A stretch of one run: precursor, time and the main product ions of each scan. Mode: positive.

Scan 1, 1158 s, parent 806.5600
productMz = [806.568, 747.495, 623.501, 601.519, 184.073, 146.982]
I = [0.338, 0.585, 1.000, 0.278, 0.147, 0.508]

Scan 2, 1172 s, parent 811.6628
productMz = [753.598, 185.985, 185.018, 184.033]
I = [0.531, 0.107, 0.224, 1.000]

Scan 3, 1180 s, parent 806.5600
productMz = [806.568, 747.494, 623.501, 601.519, 146.982]
I = [0.324, 0.542, 1.000, 0.245, 0.412]

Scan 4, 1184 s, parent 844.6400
productMz = [807.601, 806.691, 786.583, 785.457, 661.564, 184.105]
I = [0.069, 0.283, 1.000, 0.485, 0.068, 0.167]

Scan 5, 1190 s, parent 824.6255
productMz = [700.790, 666.319, 541.448, 533.512, 496.273, 198.089, 185.077, 184.073, 130.118, 123.844, 90.889]
I = [0.076, 0.064, 0.069, 0.062, 0.059, 0.170, 0.204, 1.000, 0.060, 0.059, 0.070]

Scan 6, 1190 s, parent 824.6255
productMz = [792.753, 766.663, 765.646, 764.590, 683.583, 570.525, 544.290, 184.052]
I = [0.080, 1.000, 0.593, 0.056, 0.058, 0.042, 0.200, 0.316]

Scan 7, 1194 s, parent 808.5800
productMz = [749.548, 748.569, 747.696, 625.651, 624.567, 184.091]
I = [0.390, 1.000, 0.125, 0.065, 0.176, 0.636]

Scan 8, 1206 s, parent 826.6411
productMz = [811.724, 791.838, 780.632, 768.663, 767.621, 766.619, 761.525, 749.361, 643.573, 641.327, 619.528, 597.013, 427.401, 184.059]
I = [0.089, 0.073, 0.061, 1.000, 0.278, 0.173, 0.108, 0.068, 0.140, 0.086, 0.086, 0.071, 0.079, 0.328]

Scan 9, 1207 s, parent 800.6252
productMz = [768.648, 742.571, 520.350, 185.011, 184.028]
I = [0.057, 1.000, 0.123, 0.096, 0.374]

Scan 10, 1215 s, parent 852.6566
productMz = [834.964, 832.522, 798.474, 797.786, 794.739, 793.664, 792.643, 785.488, 734.740, 669.378, 665.817, 584.357, 478.381, 254.178]
I = [0.188, 0.106, 0.054, 0.066, 1.000, 0.184, 0.162, 0.071, 0.103, 0.058, 0.085, 0.081, 0.054, 0.068]

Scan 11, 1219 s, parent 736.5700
productMz = [186.078, 185.077, 184.073]
I = [0.107, 0.255, 1.000]

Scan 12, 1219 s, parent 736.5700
productMz = [185.999, 184.996, 184.023]
I = [0.116, 0.280, 1.000]

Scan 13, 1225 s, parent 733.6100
productMz = [186.078, 185.077, 184.073]
I = [0.111, 0.271, 1.000]

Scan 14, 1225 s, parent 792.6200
productMz = [734.581, 733.534, 651.540, 184.041]
I = [1.000, 0.265, 0.097, 0.229]

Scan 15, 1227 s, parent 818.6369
productMz = [760.605, 759.667, 184.048]
I = [1.000, 0.108, 0.125]

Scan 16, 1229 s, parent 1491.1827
productMz = [943.644, 774.671, 760.621, 731.651]
I = [1.000, 0.078, 0.715, 0.510]

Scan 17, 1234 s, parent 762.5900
productMz = [186.053, 185.069, 184.079]
I = [0.106, 0.249, 1.000]

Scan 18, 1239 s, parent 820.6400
productMz = [782.621, 762.598, 761.472, 637.508, 183.992]
I = [0.060, 0.150, 1.000, 0.177, 0.367]

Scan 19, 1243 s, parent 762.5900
productMz = [186.073, 185.044, 184.043]
I = [0.114, 0.314, 1.000]

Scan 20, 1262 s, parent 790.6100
productMz = [187.081, 186.078, 185.077, 184.073]
I = [0.082, 0.407, 0.394, 1.000]

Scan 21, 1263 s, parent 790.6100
productMz = [187.022, 186.001, 185.001, 184.008]
I = [0.085, 0.400, 0.431, 1.000]

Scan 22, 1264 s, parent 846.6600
productMz = [809.602, 808.591, 788.630, 787.597, 184.029]
I = [0.061, 0.156, 1.000, 0.306, 0.305]

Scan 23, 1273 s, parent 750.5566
productMz = [663.454, 626.526, 607.392, 551.329, 495.266, 186.077, 185.077, 184.073, 146.982]
I = [0.151, 0.044, 0.714, 1.000, 0.558, 0.043, 0.187, 0.976, 0.111]

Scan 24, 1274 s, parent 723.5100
productMz = [705.782, 665.154, 664.404, 663.244, 625.530, 608.487, 599.565, 598.395, 184.051]
I = [0.058, 0.061, 1.000, 0.288, 0.114, 0.044, 0.261, 0.116, 0.060]

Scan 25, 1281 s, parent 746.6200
productMz = [728.670, 605.564, 604.646, 603.576, 185.051, 184.062]
I = [0.086, 1.000, 0.135, 0.083, 0.097, 0.700]

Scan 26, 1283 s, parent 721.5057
productMz = [186.078, 185.077, 184.073]
I = [0.162, 0.292, 1.000]

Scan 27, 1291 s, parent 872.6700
productMz = [835.540, 834.575, 814.623, 813.596, 812.551]
I = [0.064, 0.165, 1.000, 0.149, 0.055]

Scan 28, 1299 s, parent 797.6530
productMz = [780.734, 779.763, 755.556, 738.660, 675.558, 657.619, 185.050, 184.092]
I = [0.147, 0.044, 0.394, 0.049, 0.051, 0.080, 0.139, 1.000]

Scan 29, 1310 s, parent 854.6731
productMz = [837.615, 836.529, 824.173, 796.574, 795.662, 794.647, 520.282, 494.362, 492.453, 183.948]
I = [0.122, 0.098, 0.053, 1.000, 0.252, 0.143, 0.050, 0.044, 0.046, 0.068]

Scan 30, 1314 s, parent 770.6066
productMz = [629.514, 502.320, 184.013]
I = [0.760, 0.102, 1.000]

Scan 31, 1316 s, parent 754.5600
productMz = [736.593, 394.301, 393.309, 392.329, 363.278, 362.281, 361.291]
I = [0.267, 0.532, 1.000, 0.668, 0.141, 0.233, 0.148]

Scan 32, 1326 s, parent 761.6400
productMz = [743.592, 186.037, 185.043, 184.070]
I = [0.226, 0.113, 0.284, 1.000]

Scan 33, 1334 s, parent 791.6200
productMz = [186.078, 185.077, 184.073]
I = [0.198, 0.321, 1.000]

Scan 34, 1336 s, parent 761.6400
productMz = [743.671, 186.085, 185.085, 184.075]
I = [0.163, 0.119, 0.246, 1.000]

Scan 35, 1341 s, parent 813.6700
productMz = [795.666, 186.109, 185.122, 184.004]
I = [0.147, 0.066, 0.117, 1.000]

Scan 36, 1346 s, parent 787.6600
productMz = [769.663, 186.140, 185.047, 184.060]
I = [0.211, 0.067, 0.233, 1.000]

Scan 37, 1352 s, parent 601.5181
productMz = [601.513, 583.494, 545.484, 527.475, 509.457, 503.445, 339.251, 337.202, 321.226, 319.213, 265.183, 263.199, 247.181, 245.177]
I = [1.000, 0.302, 0.995, 0.927, 0.353, 0.138, 0.381, 0.125, 0.108, 0.409, 0.291, 0.341, 0.099, 0.177]

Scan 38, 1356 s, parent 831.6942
productMz = [813.669, 184.001]
I = [0.089, 1.000]

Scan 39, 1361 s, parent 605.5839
productMz = [588.513, 570.552, 569.710, 346.313, 299.232]
I = [1.000, 0.768, 0.051, 0.631, 0.735]

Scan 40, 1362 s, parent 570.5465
productMz = [496.561, 328.361, 299.264, 272.308, 254.311, 225.190, 207.261, 149.078, 137.165, 135.087, 123.100]
I = [0.066, 0.162, 0.468, 1.000, 0.298, 0.472, 0.045, 0.059, 0.055, 0.098, 0.054]

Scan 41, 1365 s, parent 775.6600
productMz = [757.804, 186.065, 185.092, 184.084]
I = [0.170, 0.107, 0.297, 1.000]

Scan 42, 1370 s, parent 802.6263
productMz = [783.853, 759.568, 679.611, 661.590, 509.322, 414.361, 185.049, 184.054]
I = [0.043, 1.000, 0.068, 0.110, 0.040, 0.079, 0.054, 0.621]

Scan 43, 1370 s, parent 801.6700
productMz = [783.641, 759.514, 661.620, 414.237, 186.045, 185.041, 184.018]
I = [0.187, 0.378, 0.060, 0.082, 0.086, 0.201, 1.000]

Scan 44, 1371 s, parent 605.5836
productMz = [605.587, 588.495, 587.594, 575.652, 570.508, 346.284, 345.339, 300.218, 299.194, 264.302]
I = [0.138, 1.000, 0.354, 0.050, 0.814, 0.558, 0.047, 0.046, 0.753, 0.137]

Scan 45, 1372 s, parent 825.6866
productMz = [807.625, 766.563, 183.997]
I = [0.201, 0.268, 1.000]

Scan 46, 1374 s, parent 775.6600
productMz = [757.662, 186.096, 184.982, 183.994]
I = [0.122, 0.066, 0.233, 1.000]

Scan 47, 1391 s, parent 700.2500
productMz = [301.059, 299.062, 297.101, 295.103, 283.048, 281.051, 239.095, 227.040, 226.043, 225.043, 223.081, 222.085, 221.085, 149.045]
I = [0.193, 0.247, 0.153, 0.284, 0.165, 0.295, 0.409, 0.253, 0.188, 0.800, 0.333, 0.246, 1.000, 0.704]

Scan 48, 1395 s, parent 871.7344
productMz = [871.727, 853.029, 836.284, 813.701, 812.777, 800.652, 788.860, 787.858, 722.688, 688.609, 623.585, 268.238, 251.187, 250.247]
I = [0.305, 0.102, 0.051, 1.000, 0.253, 0.174, 0.091, 0.874, 0.096, 0.137, 0.070, 0.718, 0.171, 0.167]

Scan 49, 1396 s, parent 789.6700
productMz = [771.664, 770.669, 186.049, 185.020, 184.041]
I = [0.171, 0.058, 0.076, 0.256, 1.000]

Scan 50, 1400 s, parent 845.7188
productMz = [675.010, 583.086, 313.029, 307.675, 268.131, 200.852, 185.076, 184.073, 115.960, 104.107]
I = [0.059, 0.067, 0.070, 0.069, 0.144, 0.059, 0.095, 1.000, 0.055, 0.162]

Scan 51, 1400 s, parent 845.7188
productMz = [837.129, 836.242, 827.638, 817.061, 815.980, 802.461, 787.539, 786.748, 761.706, 505.006, 461.347, 269.187, 268.147, 184.123]
I = [0.197, 0.572, 0.841, 0.425, 0.142, 0.213, 0.582, 0.549, 0.574, 0.190, 0.242, 0.141, 1.000, 0.683]

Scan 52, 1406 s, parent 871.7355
productMz = [855.069, 853.705, 852.750, 813.726, 812.661, 811.933, 810.763, 800.700, 795.538, 787.735, 709.637, 689.707, 688.658, 268.121]
I = [0.053, 0.115, 0.058, 1.000, 0.580, 0.059, 0.050, 0.043, 0.042, 0.358, 0.050, 0.104, 0.201, 0.088]

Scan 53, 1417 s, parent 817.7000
productMz = [799.706, 186.028, 185.008, 183.996]
I = [0.129, 0.106, 0.302, 1.000]

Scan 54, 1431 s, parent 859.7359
productMz = [850.528, 841.753, 829.692, 824.193, 801.790, 800.681, 799.589, 621.244, 550.440, 475.323, 474.337, 386.269, 385.426, 184.098]
I = [0.089, 1.000, 0.186, 0.102, 0.168, 0.163, 0.093, 0.121, 0.079, 0.927, 0.886, 0.078, 0.168, 0.318]

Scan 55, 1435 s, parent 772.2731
productMz = [369.122, 355.070, 299.062, 295.103, 281.051, 239.095, 225.043, 221.085, 209.012, 207.032, 184.073, 167.056, 149.045, 147.066]
I = [0.074, 0.098, 0.317, 0.203, 0.359, 0.378, 0.709, 1.000, 0.047, 0.120, 0.101, 0.093, 0.517, 0.082]

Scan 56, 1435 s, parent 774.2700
productMz = [301.060, 299.062, 295.104, 281.051, 241.093, 239.095, 227.039, 226.043, 225.043, 223.081, 222.085, 221.085, 184.073, 149.045]
I = [0.105, 0.234, 0.153, 0.208, 0.113, 0.312, 0.137, 0.135, 0.573, 0.184, 0.199, 0.796, 1.000, 0.462]

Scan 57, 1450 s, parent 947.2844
productMz = [858.724, 805.637, 681.632, 611.138, 580.703, 570.071, 467.749, 388.423, 358.727, 307.308, 184.073, 154.896, 146.981, 122.112]
I = [0.050, 0.094, 0.152, 0.052, 0.062, 0.049, 0.064, 0.052, 0.049, 0.050, 1.000, 0.048, 0.062, 0.053]

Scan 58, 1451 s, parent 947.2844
productMz = [930.551, 929.786, 928.895, 911.451, 889.771, 889.116, 887.650, 886.746, 865.764, 864.730, 863.746, 850.711, 837.773, 835.629]
I = [0.059, 0.086, 0.114, 0.090, 0.106, 0.081, 0.151, 0.091, 0.249, 1.000, 0.085, 0.093, 0.121, 0.060]

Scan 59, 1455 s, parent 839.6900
productMz = [839.689, 780.615, 779.611, 656.623, 655.619, 654.616, 146.982]
I = [0.237, 1.000, 0.240, 0.740, 0.280, 0.075, 0.069]

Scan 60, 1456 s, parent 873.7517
productMz = [856.829, 855.778, 839.148, 815.655, 814.769, 813.792, 802.805, 789.768, 788.743, 635.432, 589.486, 269.125, 268.104, 184.050]
I = [0.079, 0.451, 0.076, 1.000, 0.157, 0.044, 0.076, 0.443, 0.109, 0.124, 0.065, 0.116, 0.403, 0.226]

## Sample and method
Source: Homo sapiens
MS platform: LTQ Velos ETD
Run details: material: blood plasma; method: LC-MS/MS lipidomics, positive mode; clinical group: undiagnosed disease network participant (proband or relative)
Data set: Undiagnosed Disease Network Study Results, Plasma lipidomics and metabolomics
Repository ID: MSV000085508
